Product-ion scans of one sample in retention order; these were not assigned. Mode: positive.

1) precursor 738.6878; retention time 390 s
mz | 184.0728 | 185.0761 | 186.0769 | 187.0790 | 736.5760
INTENSITY | 69 | 28 | 25 | 5 | 100

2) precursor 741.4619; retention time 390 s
mz | 184.0728 | 185.0765 | 186.0772 | 187.0806 | 736.5710 | 737.5756 | 738.5817
INTENSITY | 15 | 8 | 9 | 2 | 23 | 12 | 100

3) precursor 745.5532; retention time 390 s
mz | 184.0726 | 601.5189 | 604.5273 | 697.4805 | 734.5682 | 735.5759 | 738.5823 | 742.5665
INTENSITY | 35 | 83 | 2 | 4 | 37 | 6 | 8 | 100

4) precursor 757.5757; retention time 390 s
mz | 146.9817 | 184.0732 | 551.5026 | 552.5020 | 573.4868 | 574.4883 | 697.4803 | 698.4833 | 734.5708 | 742.5662
INTENSITY | 23 | 55 | 36 | 17 | 67 | 34 | 100 | 62 | 15 | 11

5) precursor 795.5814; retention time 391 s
mz | 184.0725 | 552.5090 | 574.4876 | 579.5339 | 697.4803 | 698.4789 | 737.5795 | 756.5488 | 757.5580 | 778.5601
INTENSITY | 10 | 5 | 9 | 70 | 7 | 16 | 8 | 34 | 100 | 11

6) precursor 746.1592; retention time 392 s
mz | 184.0728 | 279.2697 | 311.2576 | 364.2613 | 533.4955 | 607.5098 | 674.5101 | 734.5619 | 735.5585 | 735.5932
INTENSITY | 28 | 5 | 61 | 27 | 18 | 17 | 100 | 6 | 3 | 3

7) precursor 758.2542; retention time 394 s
mz | 184.0731 | 185.0763 | 609.5244 | 750.5432
INTENSITY | 22 | 3 | 100 | 39

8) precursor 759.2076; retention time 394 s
mz | 184.0725 | 185.0759 | 609.5237 | 750.5403 | 756.5497
INTENSITY | 77 | 11 | 100 | 54 | 3

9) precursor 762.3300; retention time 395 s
mz | 86.0974 | 124.9999 | 184.0728 | 185.0753 | 186.0769 | 609.5253 | 758.6244 | 759.6291 | 760.1632
INTENSITY | 2 | 6 | 100 | 48 | 26 | 2 | 3 | 2 | 11

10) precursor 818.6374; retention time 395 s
mz | 184.0734 | 385.2743 | 390.2770 | 633.5228 | 677.5515 | 760.5842 | 774.5451 | 818.6319
INTENSITY | 18 | 28 | 11 | 9 | 4 | 100 | 44 | 23

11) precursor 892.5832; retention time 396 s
mz | 184.0723 | 751.5655 | 760.5840 | 774.5383 | 818.6310 | 834.5999 | 860.6050
INTENSITY | 17 | 21 | 50 | 5 | 9 | 100 | 22

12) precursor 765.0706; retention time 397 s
mz | 125.0006 | 184.0734 | 185.0761 | 186.0781 | 187.0808 | 579.5368 | 580.5354 | 623.4944 | 624.5076
INTENSITY | 2 | 100 | 45 | 35 | 6 | 5 | 24 | 3 | 12

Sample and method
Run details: run type: pooled QC; method: QTOF positive mode
Data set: Metabolomics Workbench ST000681 - GNPS - Retinal tissue knockout to study efflux of cholesterol (AGCA1/G1 double KO - TY and LysM cre)
Keywords: Metabolomics Workbench, ST000681, MS analysis
Repository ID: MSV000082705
